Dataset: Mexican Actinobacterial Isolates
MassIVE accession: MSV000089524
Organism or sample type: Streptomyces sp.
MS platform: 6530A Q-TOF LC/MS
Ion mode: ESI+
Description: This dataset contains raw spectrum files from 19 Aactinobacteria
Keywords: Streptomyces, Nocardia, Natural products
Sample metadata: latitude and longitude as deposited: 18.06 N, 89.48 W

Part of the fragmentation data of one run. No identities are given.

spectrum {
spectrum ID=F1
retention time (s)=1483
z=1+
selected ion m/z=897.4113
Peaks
    81.0684 / 34%
    98.9832 / 100%
    127.0390 / 39%
    143.1020 / 41%
    155.0080 / 33%
    173.0183 / 53%
    207.0055 / 60%
    261.0447 / 48%
    335.0750 / 69%
    383.2750 / 43%
}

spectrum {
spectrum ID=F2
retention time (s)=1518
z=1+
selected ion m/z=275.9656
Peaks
    57.0721 / 8%
    58.0779 / 5%
    70.9972 / 15%
    81.0698 / 4%
    89.0758 / 7%
    106.0796 / 3%
    188.0068 / 4%
    257.2597 / 8%
    257.9546 / 100%
    258.3148 / 4%
}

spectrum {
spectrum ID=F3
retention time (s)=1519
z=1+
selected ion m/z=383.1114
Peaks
    121.0984 / 31%
    172.0430 / 69%
    174.0595 / 100%
    178.0298 / 91%
    204.0480 / 74%
    219.1784 / 76%
    220.0433 / 34%
    220.1732 / 78%
    238.0374 / 55%
    271.3124 / 35%
}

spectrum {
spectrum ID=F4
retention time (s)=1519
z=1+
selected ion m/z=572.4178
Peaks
    84.0418 / 15%
    98.0587 / 14%
    105.0757 / 10%
    126.0545 / 81%
    138.0551 / 100%
    144.0656 / 23%
    168.0657 / 40%
    186.0773 / 19%
    203.1754 / 7%
    204.0868 / 37%
}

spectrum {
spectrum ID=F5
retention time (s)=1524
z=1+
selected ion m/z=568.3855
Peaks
    57.0685 / 8%
    81.0677 / 6%
    84.0439 / 16%
    95.0843 / 7%
    96.0429 / 6%
    98.0585 / 8%
    123.1142 / 11%
    126.0554 / 100%
    138.0577 / 21%
    204.0867 / 7%
}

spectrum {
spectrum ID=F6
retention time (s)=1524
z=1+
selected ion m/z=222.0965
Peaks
    81.0760 / 38%
    96.0875 / 16%
    126.0552 / 100%
    138.0482 / 25%
    144.0651 / 12%
    147.1167 / 31%
    175.1491 / 19%
    203.1817 / 24%
    204.0106 / 44%
    204.0381 / 32%
}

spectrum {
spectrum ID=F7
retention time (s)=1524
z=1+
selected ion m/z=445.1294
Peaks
    98.0585 / 49%
    116.0701 / 13%
    119.0818 / 14%
    130.0823 / 49%
    147.0517 / 47%
    178.0324 / 21%
    194.0783 / 13%
    204.0475 / 31%
    219.0572 / 100%
    275.1362 / 12%
}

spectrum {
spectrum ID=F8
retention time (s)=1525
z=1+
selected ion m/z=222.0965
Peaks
    72.0491 / 24%
    83.0447 / 30%
    97.0297 / 46%
    97.0551 / 44%
    119.0830 / 21%
    126.0608 / 67%
    138.0525 / 60%
    150.0501 / 26%
    168.0623 / 58%
    204.0469 / 100%
}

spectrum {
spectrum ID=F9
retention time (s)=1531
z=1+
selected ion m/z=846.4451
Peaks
    57.0330 / 4%
    69.0356 / 3%
    83.0489 / 7%
    91.0501 / 3%
    107.0864 / 15%
    119.0857 / 100%
    129.0519 / 3%
    133.0652 / 3%
    135.0801 / 45%
    147.0592 / 4%
}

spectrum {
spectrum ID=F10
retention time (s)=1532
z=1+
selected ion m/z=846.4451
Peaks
    55.0546 / 3%
    65.0367 / 3%
    77.0359 / 4%
    99.0454 / 4%
    111.0464 / 3%
    119.0854 / 100%
    129.0540 / 18%
    133.0602 / 3%
    135.0787 / 36%
    147.0667 / 6%
}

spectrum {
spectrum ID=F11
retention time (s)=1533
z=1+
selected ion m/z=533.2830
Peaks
    65.0370 / 6%
    69.0328 / 8%
    70.0363 / 5%
    82.0336 / 4%
    85.0261 / 5%
    91.0540 / 5%
    119.0859 / 100%
    120.0896 / 61%
    121.0930 / 5%
    133.0632 / 10%
}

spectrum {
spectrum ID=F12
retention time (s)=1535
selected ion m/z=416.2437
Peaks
    57.0340 / 7%
    69.0329 / 6%
    92.0619 / 5%
    107.0847 / 22%
    108.0886 / 5%
    119.0861 / 100%
    120.0892 / 33%
    133.0707 / 6%
    135.0818 / 21%
    136.0853 / 7%
}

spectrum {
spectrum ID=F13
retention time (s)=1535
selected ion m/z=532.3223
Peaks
    69.0342 / 3%
    85.0285 / 3%
    92.0570 / 3%
    107.0863 / 3%
    111.0441 / 3%
    119.0858 / 100%
    120.0885 / 33%
    133.0648 / 12%
    134.0679 / 3%
    135.0781 / 3%
}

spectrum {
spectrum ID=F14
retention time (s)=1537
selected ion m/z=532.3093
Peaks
    69.0323 / 5%
    83.0490 / 4%
    85.0292 / 3%
    107.0864 / 3%
    111.0426 / 5%
    119.0855 / 100%
    120.0880 / 28%
    133.0645 / 12%
    134.0701 / 3%
    135.0797 / 6%
}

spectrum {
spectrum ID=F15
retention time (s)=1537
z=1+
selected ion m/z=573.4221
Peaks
    61.0286 / 4%
    81.0688 / 4%
    84.0459 / 35%
    109.0985 / 3%
    126.0539 / 100%
    127.0589 / 7%
    138.0545 / 30%
    144.0653 / 7%
    168.0626 / 5%
    204.0871 / 8%
}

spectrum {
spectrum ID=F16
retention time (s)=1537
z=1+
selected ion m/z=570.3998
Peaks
    83.0859 / 10%
    84.0433 / 23%
    109.0292 / 10%
    121.0935 / 10%
    126.0523 / 100%
    133.0863 / 16%
    138.0544 / 85%
    144.0622 / 12%
    186.0751 / 33%
    204.0915 / 31%
}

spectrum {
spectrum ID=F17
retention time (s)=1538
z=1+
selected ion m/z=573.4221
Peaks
    84.0448 / 46%
    96.0456 / 5%
    98.0589 / 6%
    109.1013 / 4%
    126.0548 / 100%
    127.0615 / 7%
    138.0542 / 25%
    144.0650 / 4%
    204.0868 / 17%
    313.2793 / 5%
}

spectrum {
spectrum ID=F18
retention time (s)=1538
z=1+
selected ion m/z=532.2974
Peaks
    69.0344 / 3%
    83.0503 / 3%
    85.0286 / 3%
    87.0422 / 2%
    91.0521 / 3%
    107.0845 / 2%
    119.0851 / 100%
    120.0890 / 14%
    133.0640 / 15%
    135.0788 / 5%
}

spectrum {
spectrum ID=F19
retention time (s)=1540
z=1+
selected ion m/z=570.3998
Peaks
    71.0861 / 5%
    83.0482 / 4%
    84.0447 / 39%
    95.0822 / 4%
    111.1191 / 4%
    121.0990 / 7%
    126.0546 / 100%
    138.0529 / 18%
    186.0787 / 4%
    204.0876 / 7%
}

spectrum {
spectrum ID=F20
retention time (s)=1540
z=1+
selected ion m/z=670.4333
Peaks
    57.0335 / 6%
    69.0332 / 11%
    85.0258 / 9%
    105.0653 / 9%
    111.0249 / 8%
    119.0850 / 100%
    133.0639 / 4%
    135.0798 / 28%
    285.8035 / 3%
    614.3368 / 4%
}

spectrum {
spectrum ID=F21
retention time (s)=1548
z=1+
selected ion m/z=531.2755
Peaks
    69.0333 / 8%
    83.0475 / 6%
    95.0479 / 4%
    105.0725 / 3%
    111.0434 / 10%
    119.0858 / 100%
    121.0994 / 2%
    123.0791 / 3%
    133.0647 / 26%
    175.1427 / 7%
}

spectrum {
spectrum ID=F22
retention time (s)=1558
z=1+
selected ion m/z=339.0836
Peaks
    61.0100 / 15%
    102.0362 / 8%
    114.0348 / 13%
    142.0706 / 11%
    160.0417 / 100%
    161.1132 / 6%
    186.0573 / 32%
    190.0305 / 18%
    219.0464 / 5%
    339.0818 / 13%
}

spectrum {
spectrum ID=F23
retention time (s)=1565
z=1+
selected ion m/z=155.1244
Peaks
    67.0540 / 17%
    73.0460 / 100%
    73.0851 / 4%
    97.0455 / 22%
}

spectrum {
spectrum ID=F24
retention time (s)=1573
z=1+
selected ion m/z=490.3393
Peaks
    80.0583 / 8%
    84.0437 / 18%
    102.0859 / 14%
    109.0281 / 8%
    126.0536 / 68%
    131.0816 / 4%
    135.0460 / 6%
    138.0550 / 100%
    144.0669 / 13%
    204.0862 / 4%
}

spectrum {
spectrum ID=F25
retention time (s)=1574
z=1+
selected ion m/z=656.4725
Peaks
    81.0674 / 36%
    84.0434 / 38%
    91.0549 / 29%
    109.1050 / 46%
    126.0526 / 100%
    127.0365 / 54%
    138.0534 / 86%
    163.1080 / 23%
    168.0646 / 85%
    204.0902 / 86%
}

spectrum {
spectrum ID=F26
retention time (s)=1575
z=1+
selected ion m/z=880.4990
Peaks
    97.0567 / 10%
    114.0361 / 36%
    197.1548 / 18%
    213.1117 / 20%
    228.1250 / 36%
    294.2765 / 25%
    325.2742 / 100%
    346.8363 / 5%
}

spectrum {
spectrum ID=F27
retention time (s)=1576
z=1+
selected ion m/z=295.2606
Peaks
    57.0677 / 30%
    67.0538 / 74%
    71.0804 / 48%
    71.9074 / 10%
    121.1011 / 47%
    123.1182 / 100%
    135.1155 / 44%
    205.2006 / 31%
    275.9177 / 6%
}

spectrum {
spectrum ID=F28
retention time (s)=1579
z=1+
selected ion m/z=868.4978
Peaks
    57.0667 / 12%
    95.0845 / 27%
    97.0974 / 10%
    98.9813 / 18%
    109.0994 / 17%
    155.0044 / 20%
    239.2343 / 17%
    269.2053 / 44%
    313.2679 / 100%
    314.2779 / 15%
}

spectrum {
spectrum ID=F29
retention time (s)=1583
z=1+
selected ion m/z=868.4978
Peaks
    57.0271 / 18%
    62.0579 / 64%
    133.0570 / 6%
    169.0977 / 21%
    257.2451 / 9%
    313.2738 / 100%
    314.0925 / 9%
    340.3012 / 9%
    439.3260 / 10%
    477.1785 / 16%
}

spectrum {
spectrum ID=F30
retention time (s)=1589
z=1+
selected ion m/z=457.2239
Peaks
    51.0194 / 7%
    55.0531 / 13%
    91.0537 / 12%
    107.0848 / 12%
    111.0410 / 10%
    113.9368 / 12%
    119.0835 / 100%
    135.0735 / 10%
    165.0947 / 5%
    206.1362 / 8%
}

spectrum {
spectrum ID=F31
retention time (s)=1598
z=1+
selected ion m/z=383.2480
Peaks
    71.0874 / 20%
    89.0592 / 100%
    95.0836 / 29%
    107.0677 / 28%
    119.0831 / 85%
    135.1166 / 17%
    204.0622 / 11%
}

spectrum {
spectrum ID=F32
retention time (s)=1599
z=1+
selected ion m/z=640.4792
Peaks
    84.0433 / 27%
    95.0857 / 8%
    98.0612 / 11%
    99.0405 / 12%
    126.0533 / 45%
    138.0548 / 100%
    144.0601 / 24%
    168.0663 / 16%
    186.0794 / 20%
    204.0908 / 14%
}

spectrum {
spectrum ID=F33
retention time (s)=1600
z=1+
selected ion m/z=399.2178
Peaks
    57.0709 / 4%
    69.0311 / 5%
    85.0070 / 7%
    91.0558 / 12%
    99.0869 / 6%
    117.0683 / 18%
    119.0853 / 100%
    135.1137 / 8%
    161.0392 / 11%
    296.2890 / 4%
}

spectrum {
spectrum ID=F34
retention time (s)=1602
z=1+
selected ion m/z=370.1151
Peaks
    85.0076 / 11%
    127.0443 / 8%
    174.0580 / 96%
    175.0571 / 51%
    176.0537 / 100%
    177.0549 / 23%
    196.0597 / 14%
    204.0493 / 15%
    206.0486 / 13%
    207.0454 / 8%
}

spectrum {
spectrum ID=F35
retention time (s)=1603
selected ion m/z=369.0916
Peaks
    116.0358 / 7%
    174.0575 / 100%
    175.0631 / 52%
    176.0555 / 97%
    204.0470 / 23%
    205.0452 / 10%
    206.0459 / 36%
    214.0966 / 15%
    215.0869 / 7%
    216.0817 / 9%
}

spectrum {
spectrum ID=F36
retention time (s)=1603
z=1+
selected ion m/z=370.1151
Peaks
    85.0084 / 17%
    174.0565 / 96%
    175.0605 / 33%
    176.0544 / 100%
    177.0527 / 11%
    194.0628 / 16%
    204.0510 / 16%
    205.0495 / 17%
    206.0390 / 14%
    238.0179 / 12%
}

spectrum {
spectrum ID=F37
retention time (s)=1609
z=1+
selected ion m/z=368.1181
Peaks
    85.0098 / 5%
    86.0122 / 4%
    101.0012 / 11%
    146.0582 / 5%
    174.0597 / 100%
    175.0616 / 48%
    194.0624 / 5%
    204.0473 / 7%
    205.0476 / 19%
    237.0199 / 3%
}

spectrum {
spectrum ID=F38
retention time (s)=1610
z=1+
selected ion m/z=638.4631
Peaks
    69.0267 / 5%
    80.0483 / 12%
    84.0450 / 30%
    96.0467 / 5%
    126.0541 / 49%
    138.0545 / 100%
    144.0651 / 17%
    168.0644 / 12%
    186.0730 / 12%
    204.0850 / 5%
}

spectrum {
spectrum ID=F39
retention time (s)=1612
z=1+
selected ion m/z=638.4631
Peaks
    84.0423 / 32%
    96.0455 / 28%
    121.0979 / 15%
    126.0508 / 38%
    138.0533 / 100%
    144.0647 / 23%
    168.0611 / 31%
    186.0754 / 24%
    189.1667 / 12%
    204.0866 / 48%
}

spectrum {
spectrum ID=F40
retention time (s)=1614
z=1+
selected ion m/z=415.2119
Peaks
    85.0084 / 23%
    119.0842 / 50%
    204.0530 / 30%
    220.1643 / 32%
    228.0453 / 100%
    244.0480 / 19%
    266.0502 / 21%
    370.1774 / 19%
    380.1685 / 66%
    398.1790 / 92%
}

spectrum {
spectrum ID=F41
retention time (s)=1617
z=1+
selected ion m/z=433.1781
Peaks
    55.0511 / 6%
    69.0295 / 7%
    73.0280 / 8%
    91.0507 / 13%
    107.0844 / 5%
    117.0664 / 15%
    119.0851 / 100%
    133.0670 / 16%
    135.0823 / 15%
    303.0262 / 6%
}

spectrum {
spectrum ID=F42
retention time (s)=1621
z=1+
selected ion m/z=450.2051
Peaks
    69.0336 / 3%
    107.0868 / 17%
    119.0857 / 100%
    135.0808 / 23%
    157.0927 / 4%
    185.0967 / 4%
    199.1381 / 3%
}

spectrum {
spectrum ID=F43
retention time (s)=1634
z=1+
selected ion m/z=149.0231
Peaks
    65.0401 / 12%
    93.0276 / 3%
    93.0679 / 12%
    121.0278 / 35%
    149.0202 / 100%
}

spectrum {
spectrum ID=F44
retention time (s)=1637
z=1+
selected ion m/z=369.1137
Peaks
    120.9892 / 7%
    146.0599 / 5%
    174.0582 / 100%
    175.0591 / 23%
    176.0530 / 54%
    194.0567 / 6%
    204.0443 / 18%
    205.0475 / 11%
    206.0431 / 10%
    221.0565 / 6%
}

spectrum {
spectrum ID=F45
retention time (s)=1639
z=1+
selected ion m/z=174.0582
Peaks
    56.0470 / 6%
    69.0316 / 6%
    73.0093 / 12%
    101.0084 / 25%
    114.0316 / 12%
    115.0380 / 3%
    128.0679 / 21%
    133.0259 / 2%
    146.0633 / 15%
    174.0588 / 100%
}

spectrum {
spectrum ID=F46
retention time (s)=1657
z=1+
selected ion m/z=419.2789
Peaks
    95.0856 / 26%
    109.0630 / 5%
    109.0990 / 10%
    112.0534 / 7%
    272.1312 / 2%
    293.1390 / 17%
    355.3080 / 10%
    416.7554 / 3%
    419.2732 / 100%
}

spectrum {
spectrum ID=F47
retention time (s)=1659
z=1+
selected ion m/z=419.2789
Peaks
    127.0374 / 16%
    419.2790 / 100%
}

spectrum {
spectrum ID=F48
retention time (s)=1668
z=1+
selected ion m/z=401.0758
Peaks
    170.9600 / 11%
    174.0574 / 100%
    179.1054 / 8%
    180.1393 / 17%
    214.0867 / 5%
    220.9735 / 7%
    238.0208 / 17%
    238.2417 / 3%
    239.0073 / 3%
    268.0413 / 9%
}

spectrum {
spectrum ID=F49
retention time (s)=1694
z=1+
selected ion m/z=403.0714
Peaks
    69.0446 / 52%
    102.0045 / 25%
    115.0431 / 31%
    120.0864 / 26%
    174.0601 / 100%
    176.8728 / 17%
    214.0922 / 33%
    240.0110 / 24%
    283.2696 / 48%
    284.1378 / 15%
}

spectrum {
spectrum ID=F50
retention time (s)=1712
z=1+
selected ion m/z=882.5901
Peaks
    67.0532 / 36%
    83.0834 / 22%
    109.0999 / 12%
    119.0837 / 100%
    135.0793 / 14%
    141.1284 / 13%
    169.1193 / 21%
    177.0886 / 12%
    335.2911 / 16%
    408.2262 / 14%
}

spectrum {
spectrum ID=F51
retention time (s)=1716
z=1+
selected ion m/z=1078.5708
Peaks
    105.0736 / 10%
    119.0831 / 100%
    123.1112 / 7%
    133.0627 / 36%
    218.7502 / 13%
    263.1237 / 17%
    441.3150 / 7%
    529.4783 / 9%
    546.5018 / 9%
    547.4982 / 11%
}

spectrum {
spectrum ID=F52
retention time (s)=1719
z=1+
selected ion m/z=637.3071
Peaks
    83.0492 / 24%
    147.1194 / 60%
    209.0318 / 66%
    227.0481 / 19%
    337.0311 / 65%
    393.0768 / 45%
    393.8148 / 11%
    469.1277 / 40%
    525.1904 / 100%
    581.2338 / 28%
}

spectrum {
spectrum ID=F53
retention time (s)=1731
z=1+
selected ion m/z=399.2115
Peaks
    57.0701 / 33%
    100.0727 / 100%
    156.1371 / 4%
    347.8012 / 5%
    381.7314 / 7%
    399.2103 / 25%
}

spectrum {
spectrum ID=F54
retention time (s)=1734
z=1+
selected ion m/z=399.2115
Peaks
    57.0693 / 100%
    107.0797 / 32%
    137.0773 / 24%
    399.2164 / 38%
}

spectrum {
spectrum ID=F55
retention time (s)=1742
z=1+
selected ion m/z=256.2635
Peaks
    57.0689 / 33%
    71.0817 / 100%
    93.0638 / 55%
    97.0625 / 52%
    102.0587 / 37%
    158.1543 / 12%
}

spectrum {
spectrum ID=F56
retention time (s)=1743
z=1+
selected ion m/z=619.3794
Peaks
    133.0974 / 86%
    157.0997 / 53%
    159.1181 / 44%
    163.1125 / 46%
    211.1039 / 46%
    214.1406 / 100%
    244.1231 / 61%
    263.1448 / 49%
    313.2039 / 56%
    363.1810 / 46%
}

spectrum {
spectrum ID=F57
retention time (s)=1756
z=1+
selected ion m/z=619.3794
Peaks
    133.0600 / 32%
    149.0984 / 72%
    163.1107 / 71%
    177.0915 / 100%
    221.1241 / 39%
    253.2058 / 45%
    278.1191 / 29%
    278.1693 / 54%
    378.1812 / 32%
    393.1718 / 46%
}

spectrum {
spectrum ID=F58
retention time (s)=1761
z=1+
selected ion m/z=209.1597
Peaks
    67.0528 / 16%
    79.0539 / 22%
    81.0699 / 100%
    87.0445 / 27%
    94.0739 / 20%
    95.0482 / 38%
    95.0818 / 21%
    97.0600 / 51%
    107.0837 / 27%
    149.1311 / 13%
}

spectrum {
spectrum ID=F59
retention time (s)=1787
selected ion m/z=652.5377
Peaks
    80.0516 / 75%
    81.0693 / 100%
    115.0865 / 94%
    126.0551 / 55%
    133.0928 / 68%
    138.0486 / 32%
    168.0740 / 44%
    371.3166 / 41%
    378.3039 / 72%
    387.3211 / 36%
}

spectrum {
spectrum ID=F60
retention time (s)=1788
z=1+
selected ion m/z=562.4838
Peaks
    107.0861 / 55%
    120.0628 / 49%
    156.0923 / 100%
    156.1394 / 13%
    162.1754 / 27%
    544.4611 / 10%
    546.4458 / 15%
    547.3914 / 13%
}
